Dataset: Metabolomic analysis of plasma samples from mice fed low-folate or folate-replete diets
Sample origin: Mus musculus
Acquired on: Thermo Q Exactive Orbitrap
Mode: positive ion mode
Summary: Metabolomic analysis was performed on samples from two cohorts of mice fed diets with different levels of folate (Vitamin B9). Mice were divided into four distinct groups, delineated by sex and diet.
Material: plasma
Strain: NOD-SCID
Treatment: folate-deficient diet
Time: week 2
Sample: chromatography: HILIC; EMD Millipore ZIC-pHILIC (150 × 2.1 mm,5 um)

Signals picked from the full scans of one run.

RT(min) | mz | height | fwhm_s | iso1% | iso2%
7.15 | 262.091 | 6.1e5 | 13 | - | -
7.15 | 283.126 | 4.0e5 | 19 | - | -
7.15 | 768.907 | 4.0e5 | 33 | - | -
7.15 | 657.202 | 3.2e5 | 45 | - | -
7.15 | 273.041 | 2.4e5 | 12 | - | -
7.15 | 90.066 | 1.8e5 | 19 | - | -
7.15 | 874.137 | 1.5e5 | 15 | - | -
7.15 | 352.171 | 1.5e5 | 8 | - | -
7.15 | 222.097 | 1.4e5 | 15 | - | -
7.15 | 89.618 | 1.4e5 | 21 | - | -
7.15 | 244.118 | 1.4e5 | 27 | - | -
7.15 | 758.741 | 1.3e5 | 13 | - | -
7.15 | 856.580 | 1.3e5 | 26 | - | -
7.15 | 731.260 | 1.2e5 | 11 | - | -
7.15 | 705.580 | 9.4e4 | 12 | - | -
7.17 | 769.157 | 3.0e5 | 32 | - | -
7.17 | 171.090 | 2.3e5 | 15 | - | -
7.17 | 176.128 | 2.2e5 | 27 | - | -
7.17 | 422.184 | 1.7e5 | 17 | - | -
7.17 | 416.028 | 1.4e5 | 9 | - | -
7.17 | 81.472 | 9.1e4 | 12 | - | -
7.17 | 87.063 | 9.0e4 | 9 | - | -
7.19 | 927.796 | 6.0e5 | 6 | - | -
7.19 | 500.297 | 5.2e5 | 17 | 23 | -
7.19 | 876.884 | 2.8e5 | 19 | - | -
7.19 | 135.060 | 2.1e5 | 48 | - | -
7.19 | 774.597 | 1.9e5 | 24 | - | -
7.19 | 758.923 | 1.6e5 | 21 | - | -
7.19 | 929.683 | 1.5e5 | 7 | - | -
7.19 | 87.175 | 1.5e5 | 26 | - | -
7.21 | 927.017 | 1.3e6 | 25 | - | -
7.21 | 927.908 | 5.2e5 | 7 | - | -
7.21 | 162.050 | 5.1e5 | 17 | - | -
7.21 | 96.081 | 4.5e5 | 12 | - | -
7.21 | 187.108 | 3.2e5 | 26 | - | -
7.21 | 221.035 | 2.5e5 | 12 | - | -
7.21 | 985.642 | 2.2e5 | 8 | - | -
7.21 | 374.213 | 2.1e5 | 11 | - | -
7.21 | 84.620 | 1.9e5 | 6 | - | -
7.21 | 73.078 | 1.8e5 | 11 | - | -
7.21 | 109.076 | 1.7e5 | 17 | - | -
7.21 | 223.033 | 1.6e5 | 9 | - | -
7.21 | 866.774 | 1.4e5 | 14 | 148 | -
7.21 | 153.132 | 1.4e5 | 58 | - | -
7.23 | 159.113 | 4.8e5 | 15 | - | -
7.23 | 80.049 | 2.6e5 | 13 | - | -
7.23 | 739.268 | 1.9e5 | 17 | - | -
7.23 | 356.218 | 1.9e5 | 14 | - | -
7.23 | 251.054 | 1.5e5 | 46 | - | -
7.25 | 118.091 | 1.0e6 | 12 | 12 | 47
7.25 | 927.684 | 8.9e5 | 24 | - | -
7.25 | 118.092 | 6.4e5 | 14 | - | -
7.25 | 854.842 | 4.3e5 | 17 | - | -
7.25 | 135.107 | 3.8e5 | 46 | - | -
7.25 | 118.093 | 3.7e5 | 6 | - | -
7.25 | 135.096 | 3.6e5 | 24 | - | -
7.25 | 123.097 | 3.4e5 | 13 | - | -
7.25 | 911.185 | 3.0e5 | 41 | - | -
7.25 | 876.551 | 2.9e5 | 14 | - | -
7.25 | 76.088 | 1.6e5 | 11 | - | -
7.25 | 373.138 | 1.5e5 | 15 | - | -
7.25 | 92.732 | 1.4e5 | 8 | - | -
7.25 | 658.206 | 1.4e5 | 18 | - | -
7.25 | 911.686 | 1.3e5 | 11 | - | -
7.25 | 198.113 | 1.2e5 | 15 | - | -
7.25 | 171.109 | 1.2e5 | 7 | - | -
7.25 | 834.214 | 1.1e5 | 12 | - | -
7.27 | 118.082 | 7.7e5 | 13 | - | -
7.27 | 763.994 | 4.1e5 | 33 | - | -
7.27 | 834.315 | 3.9e5 | 13 | - | -
7.27 | 926.795 | 2.4e5 | 6 | - | -
7.27 | 855.269 | 1.7e5 | 11 | - | -
7.27 | 615.184 | 1.7e5 | 52 | - | -
7.27 | 301.111 | 1.2e5 | 12 | - | -
7.28 | 927.128 | 1.2e6 | 31 | - | -
7.28 | 227.139 | 4.1e5 | 18 | - | -
7.28 | 854.697 | 4.1e5 | 12 | - | -
7.28 | 212.175 | 2.4e5 | 17 | - | -
7.28 | 986.371 | 2.2e5 | 15 | - | -
7.28 | 123.040 | 2.0e5 | 15 | - | -
7.28 | 249.127 | 1.8e5 | 13 | - | -
7.28 | 87.175 | 1.3e5 | 28 | - | -
7.30 | 872.849 | 9.6e5 | 24 | 43 | -
7.30 | 834.415 | 7.0e5 | 12 | - | -
7.30 | 876.772 | 3.1e5 | 15 | - | -
7.30 | 892.573 | 2.9e5 | 15 | - | -
7.30 | 911.435 | 2.7e5 | 31 | - | -
7.30 | 904.589 | 2.0e5 | 15 | - | -
7.30 | 871.559 | 1.9e5 | 9 | - | -
7.30 | 150.121 | 1.6e5 | 15 | - | -
7.30 | 252.087 | 1.4e5 | 11 | - | -
7.30 | 135.144 | 1.4e5 | 13 | - | -
7.32 | 926.906 | 8.3e5 | 5 | - | -
7.32 | 322.055 | 5.1e5 | 14 | - | -
7.32 | 928.020 | 3.0e5 | 22 | - | -
7.32 | 854.984 | 2.9e5 | 20 | - | -
7.32 | 304.103 | 1.5e5 | 9 | - | -
7.32 | 219.196 | 1.2e5 | 6 | - | -
7.34 | 306.081 | 1.3e6 | 15 | - | -
7.34 | 834.817 | 1.1e6 | 15 | - | -
7.34 | 834.516 | 1.1e6 | 13 | 73 | -
7.34 | 892.717 | 6.6e5 | 11 | - | -
7.34 | 872.706 | 5.2e5 | 22 | - | -
7.34 | 764.369 | 5.2e5 | 7 | - | -
7.34 | 871.420 | 3.5e5 | 14 | - | -
7.34 | 175.071 | 2.6e5 | 13 | - | -
7.34 | 304.175 | 2.4e5 | 18 | - | -
7.34 | 158.045 | 2.2e5 | 11 | - | -
7.34 | 781.504 | 2.0e5 | 11 | - | -
7.34 | 873.995 | 2.0e5 | 19 | - | -
7.34 | 781.629 | 1.9e5 | 7 | - | -
7.34 | 90.066 | 1.6e5 | 9 | - | -
7.36 | 834.716 | 1.1e6 | 21 | - | -
7.36 | 892.860 | 8.7e5 | 18 | 34 | -
7.36 | 873.706 | 6.7e5 | 21 | - | -
7.36 | 835.116 | 6.6e5 | 7 | - | -
7.36 | 116.065 | 6.4e5 | 18 | - | -
7.36 | 127.050 | 4.0e5 | 14 | - | -
7.36 | 247.129 | 1.7e5 | 20 | - | -
7.38 | 893.290 | 9.6e5 | 47 | - | -
7.38 | 764.244 | 5.9e5 | 24 | - | -
7.38 | 893.575 | 4.2e5 | 22 | - | -
7.38 | 985.478 | 2.1e5 | 8 | - | -
7.38 | 928.129 | 1.7e5 | 6 | - | -
7.38 | 362.138 | 1.7e5 | 48 | - | -
7.38 | 315.082 | 1.6e5 | 7 | - | -
7.38 | 854.555 | 1.5e5 | 6 | - | -
7.40 | 873.565 | 1.1e6 | 20 | - | -
7.40 | 764.119 | 6.5e5 | 30 | - | -
7.40 | 910.684 | 5.9e5 | 22 | - | -
7.40 | 876.662 | 5.1e5 | 5 | - | -
7.40 | 835.218 | 3.5e5 | 8 | - | -
7.40 | 910.432 | 3.2e5 | 33 | 138 | -
7.40 | 128.071 | 1.7e5 | 62 | - | -
7.40 | 116.083 | 1.6e5 | 5 | - | -
7.40 | 221.092 | 1.2e5 | 9 | - | -
7.42 | 116.103 | 8.3e5 | 6 | - | -
7.42 | 368.094 | 1.6e5 | 11 | - | -
7.42 | 107.607 | 1.4e5 | 7 | - | -
7.44 | 116.037 | 1.2e6 | 8 | - | -
7.44 | 737.253 | 4.8e5 | 12 | 41 | -
7.44 | 155.010 | 4.3e5 | 12 | - | -
7.44 | 122.089 | 4.1e5 | 12 | - | -
7.44 | 177.087 | 2.9e5 | 14 | - | -
7.44 | 144.102 | 2.3e5 | 26 | - | -
7.46 | 160.035 | 7.5e5 | 12 | - | -
7.46 | 138.053 | 5.5e5 | 9 | - | -
7.46 | 157.097 | 5.0e5 | 9 | - | -
7.46 | 135.096 | 3.4e5 | 9 | - | -
7.46 | 221.017 | 3.1e5 | 11 | - | -
7.46 | 893.720 | 3.1e5 | 12 | - | -
7.46 | 333.172 | 2.5e5 | 9 | - | -
7.46 | 212.015 | 1.5e5 | 9 | - | -
7.46 | 172.153 | 1.2e5 | 15 | - | -
7.46 | 81.248 | 1.0e5 | 6 | - | -
7.48 | 327.158 | 9.2e5 | 17 | 16 | -
7.48 | 121.087 | 4.0e5 | 12 | - | -
7.48 | 107.632 | 1.4e5 | 12 | - | -
7.48 | 74.072 | 1.3e5 | 9 | - | -
7.50 | 834.916 | 1.1e6 | 9 | - | -
7.50 | 963.579 | 3.7e5 | 5 | - | -
7.50 | 217.118 | 3.7e5 | 25 | - | -
7.50 | 194.048 | 2.4e5 | 18 | - | -
7.50 | 873.326 | 2.2e5 | 11 | - | -
7.50 | 231.134 | 1.9e5 | 13 | - | -
7.50 | 107.595 | 1.4e5 | 14 | - | -
7.50 | 217.107 | 1.2e5 | 15 | - | -
7.52 | 219.019 | 6.5e5 | 13 | - | -
7.52 | 116.077 | 4.8e5 | 13 | - | -
7.52 | 122.079 | 2.6e5 | 12 | - | -
7.52 | 960.692 | 2.5e5 | 8 | - | -
7.52 | 498.281 | 2.5e5 | 14 | - | -
7.52 | 729.243 | 1.6e5 | 11 | - | -
7.54 | 122.089 | 3.7e5 | 12 | - | -
7.54 | 135.107 | 3.6e5 | 27 | - | -
7.54 | 784.007 | 3.1e5 | 6 | - | -
7.54 | 116.085 | 2.8e5 | 12 | - | -
7.54 | 404.148 | 1.7e5 | 24 | - | -
7.56 | 241.155 | 4.3e5 | 15 | - | -
7.56 | 871.525 | 3.4e5 | 17 | - | -
7.56 | 118.094 | 2.7e5 | 27 | - | -
7.56 | 123.964 | 1.4e5 | 14 | - | -
7.58 | 969.473 | 3.1e5 | 15 | - | -
7.58 | 453.234 | 2.4e5 | 15 | - | -
7.58 | 143.082 | 2.0e5 | 12 | - | -
7.58 | 107.595 | 1.7e5 | 21 | - | -
7.58 | 84.081 | 1.7e5 | 11 | - | -
7.58 | 107.829 | 9.4e4 | 11 | - | -
7.60 | 217.155 | 7.2e5 | 13 | - | -
7.60 | 211.105 | 4.4e5 | 12 | - | -
7.60 | 960.357 | 3.1e5 | 8 | - | -
7.60 | 126.091 | 3.0e5 | 14 | - | -
7.60 | 969.588 | 1.6e5 | 14 | 165 | -
7.60 | 800.614 | 1.5e5 | 15 | - | -
7.60 | 107.607 | 1.5e5 | 11 | - | -
7.62 | 871.926 | 9.1e5 | 9 | - | -
7.62 | 182.071 | 2.8e5 | 8 | - | -
7.62 | 764.370 | 2.7e5 | 14 | - | -
7.62 | 113.035 | 1.8e5 | 9 | - | -
7.62 | 142.086 | 1.8e5 | 21 | - | -
